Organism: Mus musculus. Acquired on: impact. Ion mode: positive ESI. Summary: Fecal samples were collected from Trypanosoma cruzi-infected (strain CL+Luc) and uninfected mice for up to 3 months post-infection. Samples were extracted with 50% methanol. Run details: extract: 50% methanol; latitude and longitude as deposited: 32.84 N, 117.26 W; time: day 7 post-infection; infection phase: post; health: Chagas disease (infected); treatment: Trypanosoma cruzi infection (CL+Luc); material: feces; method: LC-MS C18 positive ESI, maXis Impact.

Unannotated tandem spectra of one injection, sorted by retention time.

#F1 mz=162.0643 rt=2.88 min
89.0438 (402), 106.0700 (69), 107.0537 (144), 116.0541 (999), 117.0593 (96), 133.0560 (79), 134.0643 (377), 144.0493 (607), 145.0524 (59)

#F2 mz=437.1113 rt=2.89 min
162.0590 (255), 208.0641 (47), 230.0459 (999), 231.0489 (97), 264.0210 (48), 282.0316 (116)

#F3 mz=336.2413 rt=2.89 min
72.0863 (48), 86.1020 (41), 100.0804 (263), 107.0537 (327), 114.0967 (48), 136.0805 (47), 149.0628 (76), 162.0599 (81), 171.1525 (104), 188.1807 (61), 206.1213 (999), 207.1257 (122), 220.1369 (75), 319.2063 (98)

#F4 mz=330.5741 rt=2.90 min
110.0768 (52), 134.0653 (50), 144.0484 (40), 162.0594 (999), 163.0629 (102), 190.0537 (54), 202.0212 (45), 210.0472 (84), 220.0313 (86), 228.0577 (70), 229.1589 (69), 238.0425 (152), 246.0095 (52), 254.0375 (102), 256.0522 (127), 264.0211 (114), 282.0318 (382), 300.0427 (65)

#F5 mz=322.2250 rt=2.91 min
86.1023 (99), 110.0762 (85), 120.0852 (79), 128.1124 (75), 137.0649 (81), 151.1277 (999), 152.1300 (100), 162.0594 (132), 175.0654 (100), 203.0615 (114), 206.1208 (161), 219.1919 (72), 234.1989 (174), 235.1839 (512), 236.2122 (102), 276.2091 (233), 278.2260 (969), 279.2293 (160), 280.2047 (400), 281.2063 (145), 305.1905 (71), 320.2012 (93)

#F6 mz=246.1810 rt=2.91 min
81.0757 (116), 84.0864 (79), 85.0334 (390), 86.1013 (270), 116.0524 (83), 120.0857 (80), 123.1224 (280), 130.0684 (73), 134.0651 (157), 136.0815 (68), 144.0493 (84), 155.1217 (70), 162.0596 (999), 163.0633 (114), 174.0284 (73), 192.0373 (103), 202.0211 (90), 210.0477 (252), 220.0314 (130), 228.0580 (190), 236.0270 (100), 238.0418 (245)

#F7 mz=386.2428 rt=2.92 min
70.0723 (59), 84.0863 (53), 95.0653 (97), 110.0761 (999), 111.0613 (42), 111.0771 (77), 112.0914 (62), 120.0858 (41), 130.0913 (42), 136.0815 (43), 156.0812 (627), 162.0593 (79), 175.1230 (47), 187.1481 (55), 229.1579 (58), 338.2108 (116), 340.2263 (680), 341.2234 (152), 342.2387 (93), 384.2159 (173)

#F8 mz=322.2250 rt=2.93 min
86.1014 (93), 107.0534 (57), 110.0758 (80), 120.0863 (56), 137.0635 (66), 150.1203 (49), 151.1271 (999), 152.1310 (106), 206.1209 (87), 217.1743 (46), 219.1886 (50), 234.2001 (143), 235.1838 (416), 236.1854 (81), 236.2164 (105), 276.2094 (243), 278.2260 (926), 279.2286 (149), 280.1694 (62), 280.2055 (380), 305.1878 (58), 320.1989 (116)

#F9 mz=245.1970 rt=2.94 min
69.0754 (131), 81.0759 (259), 84.0856 (283), 85.0331 (254), 86.1017 (999), 102.0967 (167), 104.0561 (102), 109.1052 (111), 110.0770 (107), 120.0845 (185), 123.1214 (882), 130.0697 (100), 130.0887 (139), 132.1087 (126), 134.0645 (92), 144.0463 (93), 162.0583 (723), 175.1212 (165), 188.0409 (115), 192.0366 (143), 210.0489 (147), 238.0404 (298)

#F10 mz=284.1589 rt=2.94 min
84.0863 (220), 86.1020 (111), 110.0753 (265), 120.0846 (154), 130.0708 (128), 130.0917 (119), 134.1006 (394), 136.0806 (105), 142.1263 (173), 151.0448 (112), 156.0737 (190), 159.0970 (381), 162.0585 (129), 171.0951 (321), 178.0901 (102), 184.0903 (107), 185.0989 (213), 186.1064 (241), 207.1145 (132), 214.1014 (999), 242.0977 (162), 260.1091 (191)

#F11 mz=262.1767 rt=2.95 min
81.0752 (198), 84.0861 (75), 86.1014 (123), 109.1057 (210), 110.0744 (89), 116.0756 (144), 120.0859 (539), 123.1213 (999), 124.1242 (84), 130.0699 (56), 136.0799 (100), 141.1064 (71), 142.0694 (77), 145.0314 (198), 162.0626 (77), 170.0641 (231), 175.1221 (56), 177.0600 (210), 188.0742 (95), 205.0773 (57), 218.0843 (79), 221.0583 (103)

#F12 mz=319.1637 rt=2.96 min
84.0872 (45), 86.1022 (41), 110.0759 (42), 132.0499 (43), 140.0856 (41), 150.0592 (56), 151.0660 (55), 151.1277 (395), 231.0793 (241), 233.1429 (76), 234.2001 (57), 235.1847 (156), 259.1218 (297), 260.1247 (47), 276.2091 (83), 277.1328 (999), 278.1349 (105), 278.2267 (356), 280.2043 (123), 284.1186 (136), 302.1282 (331), 303.1299 (45)

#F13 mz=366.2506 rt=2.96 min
84.0881 (100), 86.1021 (56), 100.0814 (407), 102.0583 (57), 110.0758 (194), 120.0856 (154), 129.1048 (81), 136.0805 (68), 137.0644 (496), 138.0667 (104), 162.0587 (56), 166.0635 (82), 171.1510 (114), 173.1326 (75), 179.0767 (115), 201.1293 (56), 209.1433 (72), 236.1312 (999), 237.1358 (177), 250.1470 (200), 261.1264 (82), 349.2217 (77)

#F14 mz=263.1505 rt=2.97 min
70.0700 (42), 103.0594 (79), 110.0755 (52), 116.0756 (178), 117.0390 (59), 120.0854 (999), 121.0877 (47), 123.1212 (98), 145.0326 (255), 149.0643 (82), 177.0603 (290), 203.0496 (73), 221.0589 (130), 247.0749 (100)

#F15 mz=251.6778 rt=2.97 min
70.0711 (63), 84.0501 (100), 84.0856 (172), 86.1025 (245), 91.0590 (50), 110.0755 (100), 116.0746 (52), 120.0850 (80), 122.0401 (71), 129.1072 (60), 130.0907 (169), 137.0638 (999), 138.0661 (60), 147.1173 (77), 151.0314 (70), 159.0975 (60), 175.1215 (70), 177.0468 (63), 190.1253 (67), 207.0787 (55), 249.1614 (324), 250.1649 (67)

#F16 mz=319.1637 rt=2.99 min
132.0493 (77), 140.0861 (46), 150.0590 (67), 151.0647 (56), 151.1270 (41), 187.0909 (42), 231.0798 (304), 233.1429 (96), 259.1223 (348), 260.1228 (52), 277.1329 (999), 278.1356 (114), 278.2249 (43), 284.1170 (128), 302.1277 (343), 303.1304 (51)

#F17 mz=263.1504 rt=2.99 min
70.0707 (47), 72.0869 (53), 103.0588 (104), 116.0754 (185), 120.0854 (999), 121.0885 (82), 177.0654 (76), 221.0601 (90), 247.0735 (64)

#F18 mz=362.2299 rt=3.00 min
84.0862 (281), 85.0339 (568), 86.1022 (220), 95.0897 (504), 109.1077 (245), 110.0760 (169), 116.0756 (130), 120.0870 (205), 127.0802 (129), 129.1061 (199), 130.0878 (165), 136.0791 (197), 137.0625 (133), 137.1000 (640), 139.0786 (187), 147.1190 (161), 155.1112 (222), 165.0950 (999), 201.1204 (142), 229.1106 (175), 239.1307 (675), 285.1351 (135)

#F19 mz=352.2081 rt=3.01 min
70.0706 (120), 84.0868 (298), 86.1015 (999), 110.0762 (324), 116.0741 (130), 123.0495 (161), 129.1065 (471), 130.0913 (253), 136.0798 (558), 141.1074 (119), 143.1233 (277), 147.1186 (188), 156.1066 (240), 157.1053 (119), 158.0937 (168), 165.0602 (316), 182.0858 (399), 187.1483 (378), 201.1267 (415), 215.1420 (167), 248.1414 (127), 261.1598 (230)

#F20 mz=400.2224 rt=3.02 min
70.0709 (124), 84.0484 (77), 84.0855 (108), 86.1008 (116), 110.0761 (551), 120.0842 (78), 130.0900 (91), 136.0794 (114), 145.0527 (117), 145.1019 (74), 147.1211 (81), 156.0809 (253), 173.0952 (83), 175.1217 (74), 187.1093 (103), 202.1114 (391), 215.1426 (108), 229.1582 (295), 336.1959 (96), 354.2047 (999), 355.2046 (268), 356.2188 (95)

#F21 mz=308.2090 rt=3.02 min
70.0710 (757), 84.0863 (296), 86.1024 (468), 110.0741 (356), 112.0918 (612), 116.0757 (294), 120.0861 (310), 130.0679 (315), 130.0912 (340), 136.0811 (296), 137.1109 (388), 146.0316 (713), 147.1171 (325), 170.1010 (691), 175.1240 (628), 203.0373 (524), 205.1724 (384), 220.1835 (297), 221.0480 (501), 221.1692 (502), 264.2099 (999), 266.1896 (405)

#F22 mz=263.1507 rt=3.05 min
70.0708 (65), 86.1016 (52), 103.0590 (121), 116.0748 (256), 119.0906 (46), 120.0853 (999), 121.0882 (87), 130.0687 (48), 157.0801 (49), 158.0641 (45), 161.1378 (67)

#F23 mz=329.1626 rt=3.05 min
84.0857 (51), 86.1015 (60), 103.0596 (46), 105.0621 (126), 110.0756 (96), 120.0852 (999), 121.0877 (70), 130.0901 (50), 132.0488 (502), 133.0536 (68), 136.0805 (137), 147.1163 (43), 156.0803 (43), 165.0600 (52), 167.0735 (75), 173.1319 (122), 244.1110 (227)

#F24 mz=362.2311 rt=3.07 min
85.0339 (620), 95.0905 (743), 109.1056 (274), 127.0800 (77), 137.1004 (751), 138.1029 (68), 139.0796 (313), 141.0957 (47), 144.1062 (247), 147.0848 (86), 155.1112 (319), 165.0951 (999), 166.0986 (105), 183.1063 (271), 201.1171 (138), 229.1102 (121), 239.1315 (929), 240.1350 (106), 267.1260 (78), 285.1356 (62), 288.1831 (71), 348.1333 (53)

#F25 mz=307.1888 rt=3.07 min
70.0710 (999), 84.0498 (92), 84.0854 (131), 86.1015 (90), 100.0258 (61), 110.0750 (267), 112.0917 (850), 113.0905 (65), 116.0739 (67), 120.0837 (66), 128.0743 (170), 129.1078 (86), 130.0714 (77), 136.0800 (83), 137.0638 (370), 146.0649 (74), 156.0848 (75), 170.1004 (229), 175.1216 (104), 221.0487 (56), 265.1541 (65), 305.1519 (87)

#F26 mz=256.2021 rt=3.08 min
84.0864 (40), 96.0848 (61), 108.0862 (55), 110.0758 (42), 122.1012 (42), 220.1732 (599), 221.1760 (71), 225.0568 (52), 238.1835 (999), 239.1868 (131)

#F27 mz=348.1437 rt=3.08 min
84.0864 (53), 86.1014 (69), 105.0622 (99), 129.1076 (85), 130.0919 (48), 132.0489 (553), 133.0544 (62), 206.1205 (128), 216.1161 (77), 244.1118 (388), 245.1123 (44), 248.1424 (78), 313.0963 (79), 329.1159 (56), 330.1225 (999), 331.1269 (145)

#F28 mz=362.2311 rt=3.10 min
85.0340 (737), 95.0906 (741), 96.0935 (66), 109.1058 (288), 127.0799 (91), 137.1007 (743), 138.1035 (73), 139.0800 (342), 144.1065 (231), 147.0850 (72), 155.1110 (261), 165.0954 (999), 166.0986 (88), 183.1060 (229), 185.0851 (53), 201.1160 (140), 229.1107 (111), 239.1315 (795), 240.1345 (77), 267.1260 (62), 285.1362 (58), 288.1846 (86)

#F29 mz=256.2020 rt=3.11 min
84.0867 (119), 86.1021 (43), 91.0611 (48), 94.0704 (65), 105.0404 (58), 105.0763 (61), 107.0523 (42), 110.0772 (128), 110.1014 (46), 112.1154 (52), 120.0853 (113), 137.0635 (50), 198.1531 (64), 199.0791 (47), 202.0678 (47), 220.1732 (496), 221.1771 (103), 225.0575 (143), 229.0684 (45), 237.1057 (48), 238.1843 (999), 239.1883 (113)

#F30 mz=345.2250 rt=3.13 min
72.0862 (413), 86.1014 (639), 127.0928 (332), 132.1071 (268), 140.0757 (230), 141.1067 (460), 142.0908 (376), 158.0969 (216), 159.0942 (281), 166.0906 (639), 169.1014 (379), 175.1227 (249), 187.1120 (999), 200.1426 (178), 201.1277 (272), 203.1065 (288), 212.0957 (766), 229.1230 (307), 232.1441 (253), 246.1484 (235), 329.1159 (217), 345.2261 (185)

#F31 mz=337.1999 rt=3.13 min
70.0710 (922), 84.0864 (79), 86.1018 (133), 110.0754 (176), 112.0913 (832), 120.0848 (228), 130.0906 (165), 136.0808 (177), 137.0660 (99), 147.1161 (164), 157.1081 (95), 162.0597 (154), 162.1065 (247), 167.0740 (399), 188.0856 (519), 206.1215 (103), 209.0839 (85), 278.1569 (96), 289.2049 (94), 296.1620 (341), 322.1425 (999), 323.1481 (87)

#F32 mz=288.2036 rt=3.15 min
72.0875 (498), 84.0506 (94), 84.0854 (182), 86.1013 (582), 107.0537 (110), 110.0750 (265), 120.0864 (216), 129.1074 (228), 130.0756 (103), 130.0894 (140), 132.1069 (999), 143.1223 (706), 146.0644 (127), 156.0829 (128), 157.1018 (166), 170.1011 (356), 180.0866 (123), 189.1280 (470), 198.0971 (101), 215.1042 (140), 216.1078 (151), 286.1057 (112)

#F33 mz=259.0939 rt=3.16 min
120.0854 (143), 128.0536 (54), 131.0648 (53), 133.0806 (74), 146.0657 (44), 158.0741 (85), 170.0755 (284), 171.0777 (41), 188.0858 (999), 189.0895 (88), 214.0649 (844), 215.0634 (129), 216.0802 (163), 232.0751 (956), 233.0792 (88), 234.1283 (46), 241.0780 (57)

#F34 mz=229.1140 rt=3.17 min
70.0737 (55), 83.0649 (63), 84.0877 (148), 91.0595 (67), 107.0535 (63), 120.0861 (81), 123.0487 (93), 123.0858 (62), 130.0683 (104), 132.0871 (60), 143.0822 (54), 154.0717 (54), 155.0718 (52), 157.0883 (50), 158.1001 (82), 168.0766 (59), 183.0961 (999), 184.0992 (50), 220.0384 (54), 229.1101 (194)

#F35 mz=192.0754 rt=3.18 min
118.0700 (56), 128.0542 (488), 129.0562 (42), 132.0488 (152), 146.0645 (999), 147.0678 (66)

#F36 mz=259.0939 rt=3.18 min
70.0702 (42), 84.0856 (147), 103.0601 (66), 110.0757 (107), 112.1177 (47), 116.0761 (83), 120.0854 (476), 128.0549 (75), 131.0640 (81), 133.0785 (100), 146.0656 (65), 158.0769 (87), 170.0752 (265), 188.0861 (999), 189.0895 (135), 206.0967 (66), 214.0652 (770), 215.0624 (101), 216.0797 (145), 232.0758 (731), 233.0776 (103)

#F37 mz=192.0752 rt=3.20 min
118.0695 (56), 128.0540 (491), 129.0536 (44), 132.0489 (191), 146.0644 (999), 147.0676 (67)

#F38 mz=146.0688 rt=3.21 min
91.0595 (173), 105.0496 (75), 117.0623 (102), 118.0693 (45), 128.0541 (999), 129.0505 (328), 130.0458 (47)

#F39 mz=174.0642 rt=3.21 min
91.0601 (68), 104.0538 (88), 118.0704 (104), 128.0536 (999), 129.0530 (128), 132.0484 (377), 146.0645 (847), 147.0662 (57)

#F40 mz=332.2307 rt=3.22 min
72.0863 (563), 74.0662 (335), 86.1019 (585), 116.0754 (152), 123.0485 (407), 128.1110 (293), 132.1062 (593), 138.0950 (198), 143.1222 (272), 146.0642 (147), 163.0813 (138), 169.1372 (179), 173.1324 (798), 175.0775 (299), 175.1232 (272), 181.1347 (141), 187.1479 (554), 197.1335 (150), 201.1273 (214), 215.1419 (305), 233.1534 (999), 259.1437 (160)

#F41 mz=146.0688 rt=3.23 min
91.0592 (183), 105.0497 (79), 117.0623 (122), 118.0697 (69), 128.0541 (999), 129.0507 (335), 130.0463 (55)

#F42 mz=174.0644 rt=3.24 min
91.0591 (104), 104.0534 (76), 105.0492 (42), 117.0626 (75), 118.0692 (122), 128.0539 (999), 129.0515 (138), 132.0487 (402), 146.0646 (862), 147.0679 (112)

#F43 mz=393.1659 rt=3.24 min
86.1019 (49), 136.0798 (46), 204.0910 (59), 216.0913 (999), 217.0951 (162), 218.1072 (59), 230.1065 (140), 240.0911 (458), 241.0956 (97), 241.1432 (61), 246.1021 (146), 268.0876 (55), 272.1181 (61), 279.1360 (59), 300.1120 (630), 301.1144 (106)

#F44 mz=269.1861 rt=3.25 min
81.0756 (199), 86.1015 (172), 93.0740 (248), 95.0908 (173), 105.0747 (333), 107.0899 (327), 110.0754 (187), 119.0907 (281), 120.0856 (999), 121.1060 (191), 123.0855 (189), 131.0899 (184), 133.1046 (518), 137.0643 (425), 145.1054 (204), 147.1217 (296), 149.1041 (214), 159.1198 (182), 161.1374 (192), 173.1385 (296), 175.1199 (310), 179.1107 (302)

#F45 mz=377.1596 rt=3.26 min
172.0909 (156), 200.0855 (64), 216.0800 (120), 243.0912 (999), 244.0938 (135), 359.1381 (50)

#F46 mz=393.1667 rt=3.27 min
70.0710 (134), 72.0864 (198), 86.1013 (434), 110.0753 (259), 120.0852 (353), 130.0906 (170), 136.0804 (237), 165.0598 (115), 182.0859 (163), 183.1174 (127), 185.1683 (223), 201.1259 (205), 204.0925 (117), 216.0913 (999), 217.0951 (210), 230.1055 (167), 240.0923 (624), 241.0946 (141), 241.1431 (176), 246.1016 (239), 279.1394 (405), 300.1130 (910)

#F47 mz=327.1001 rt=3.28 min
70.0707 (128), 72.0879 (131), 84.0865 (107), 86.1018 (389), 110.0759 (158), 120.0846 (337), 129.1065 (104), 130.0721 (107), 130.0912 (115), 134.0510 (133), 136.0789 (108), 165.0273 (110), 169.1036 (87), 169.1377 (140), 182.0533 (999), 183.0564 (142), 185.1645 (72), 191.0832 (168), 208.0326 (601), 209.0347 (80), 229.1581 (77), 231.1801 (97)

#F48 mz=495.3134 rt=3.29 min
84.0865 (67), 100.0810 (123), 112.1166 (239), 129.1429 (161), 155.1223 (359), 169.1382 (70), 171.1530 (65), 213.0943 (83), 225.0947 (239), 229.2058 (121), 253.0888 (108), 271.1004 (95), 324.1609 (67), 350.1775 (175), 421.2146 (366), 422.2184 (100), 452.2564 (317), 453.2592 (95), 466.2717 (999), 467.2750 (391), 478.2726 (438), 479.2751 (146)

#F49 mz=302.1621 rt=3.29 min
114.0599 (64), 116.0751 (97), 130.0693 (126), 132.0849 (313), 142.0693 (71), 144.0847 (86), 159.0961 (999), 160.0984 (71), 170.0641 (147), 196.1744 (47), 231.1239 (150), 285.1277 (42)

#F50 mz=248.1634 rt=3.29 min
84.0865 (114), 91.0589 (90), 103.0590 (53), 104.0663 (48), 107.0543 (123), 112.1167 (194), 113.0752 (115), 119.0539 (77), 120.0612 (78), 129.1430 (50), 131.0541 (109), 155.1225 (601), 156.1254 (48), 179.0892 (70), 182.0764 (74), 197.1007 (51), 207.0843 (42), 210.0710 (142), 211.0773 (57), 225.0948 (999), 226.0974 (146)

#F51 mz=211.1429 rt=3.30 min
67.0613 (129), 79.0590 (208), 81.0759 (227), 91.0595 (390), 93.0731 (147), 95.0539 (283), 105.0756 (772), 107.0886 (205), 109.0699 (790), 109.1061 (206), 110.0758 (148), 119.0897 (172), 131.0895 (165), 133.0712 (94), 133.1056 (999), 137.0649 (153), 147.1211 (255), 151.1151 (502), 167.0744 (96), 175.1162 (97), 185.0734 (98), 193.1275 (99)

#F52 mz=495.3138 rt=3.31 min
84.0865 (74), 100.0807 (140), 112.1169 (258), 129.1434 (169), 155.1223 (382), 171.1534 (66), 213.0949 (86), 225.0948 (287), 229.2060 (91), 253.0895 (126), 271.1004 (109), 324.1625 (84), 350.1779 (191), 368.1886 (76), 421.2144 (394), 422.2176 (117), 452.2568 (307), 453.2602 (106), 466.2722 (999), 467.2750 (366), 478.2724 (479), 479.2753 (151)

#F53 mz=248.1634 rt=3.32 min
84.0864 (126), 91.0593 (103), 103.0589 (63), 104.0667 (48), 107.0538 (132), 112.1172 (216), 113.0757 (134), 119.0538 (76), 120.0616 (96), 131.0544 (100), 155.1225 (610), 156.1259 (53), 178.0816 (41), 179.0894 (69), 182.0766 (67), 197.1001 (59), 207.0846 (66), 210.0707 (161), 211.0778 (56), 225.0947 (999), 226.0976 (151), 229.2067 (46)

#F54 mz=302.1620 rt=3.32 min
84.0857 (44), 110.0766 (43), 114.0597 (74), 116.0749 (66), 120.0864 (62), 130.0697 (109), 132.0852 (297), 142.0701 (73), 144.0850 (68), 159.0963 (999), 160.0987 (70), 170.0644 (132)

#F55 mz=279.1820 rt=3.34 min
69.0757 (79), 84.0854 (59), 86.1020 (999), 87.1057 (51), 120.0855 (491), 121.0877 (63), 159.0958 (64), 163.0777 (61), 166.0915 (112), 167.1110 (50), 170.0638 (55), 191.0746 (212), 262.1456 (53)

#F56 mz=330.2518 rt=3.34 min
72.0869 (910), 84.0870 (94), 86.1018 (227), 110.0760 (115), 116.0759 (44), 120.0859 (111), 129.1061 (46), 130.0720 (43), 130.0903 (62), 132.1068 (131), 136.0806 (88), 143.1230 (44), 144.0896 (42), 151.0796 (43), 171.1536 (999), 172.1573 (80), 173.1319 (49), 185.1674 (43), 199.1469 (166), 231.1730 (158), 268.1024 (53)

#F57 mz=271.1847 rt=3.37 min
84.0859 (160), 103.0585 (59), 105.0748 (55), 107.0538 (999), 108.0574 (80), 112.1166 (463), 113.0756 (132), 121.0693 (70), 129.1439 (69), 133.0686 (50), 135.0482 (196), 148.0565 (94), 150.0716 (530), 151.0777 (101), 155.1225 (539), 156.1249 (59), 163.0789 (186), 165.0948 (231), 191.0740 (431), 192.0758 (51), 206.1218 (133), 229.2060 (62)

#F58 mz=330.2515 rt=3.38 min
70.0712 (43), 72.0859 (49), 84.0863 (63), 86.1022 (402), 105.0714 (41), 107.0534 (50), 110.0748 (56), 120.0842 (60), 128.1126 (107), 130.0894 (66), 136.0799 (46), 149.0642 (42), 171.1523 (96), 173.1323 (999), 174.1357 (48), 175.1234 (50), 201.1274 (43), 225.0933 (99), 248.1533 (41), 271.2041 (90)

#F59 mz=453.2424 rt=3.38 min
72.0869 (163), 85.0331 (200), 86.1017 (340), 110.0758 (239), 116.0754 (160), 120.0861 (305), 126.0266 (519), 129.1056 (211), 136.0832 (167), 139.1165 (281), 143.1228 (198), 175.1212 (211), 200.1432 (408), 203.1315 (296), 206.1219 (263), 274.1122 (208), 294.2212 (163), 323.0960 (211), 328.2176 (999), 329.2133 (164), 393.2104 (187), 451.2173 (911)

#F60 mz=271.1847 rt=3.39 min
84.0868 (176), 103.0594 (47), 105.0750 (47), 107.0541 (999), 108.0572 (84), 112.1169 (387), 113.0759 (117), 121.0699 (83), 129.1432 (77), 133.0691 (53), 134.0768 (44), 135.0488 (154), 148.0557 (77), 150.0721 (534), 151.0785 (106), 155.1223 (470), 163.0805 (190), 165.0947 (211), 191.0741 (346), 192.0784 (40), 206.1224 (109)

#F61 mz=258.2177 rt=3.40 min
70.0721 (42), 81.0756 (49), 95.0901 (52), 222.1894 (396), 223.1945 (41), 240.1994 (999), 241.2015 (130)

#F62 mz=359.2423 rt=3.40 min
70.0705 (138), 84.0862 (133), 86.1016 (999), 110.0756 (200), 113.1121 (119), 120.0861 (256), 130.0902 (138), 138.0939 (142), 141.1073 (584), 155.1210 (351), 166.0912 (590), 167.0911 (114), 175.1259 (114), 183.1169 (515), 187.1107 (446), 200.1437 (410), 201.1278 (131), 211.1102 (120), 212.0958 (794), 229.1225 (348), 229.1591 (111), 246.1494 (322)

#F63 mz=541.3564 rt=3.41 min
112.1169 (147), 129.1436 (181), 136.0802 (130), 151.0801 (126), 155.1216 (63), 191.0740 (999), 192.0778 (156), 206.1215 (90), 247.1475 (71), 248.1316 (187), 277.1942 (78), 303.1738 (90), 319.2050 (112), 351.2763 (57), 360.2307 (85), 362.2460 (123), 377.2569 (460), 378.2604 (120), 393.2870 (58), 442.2731 (64), 464.2552 (132), 524.3154 (76)
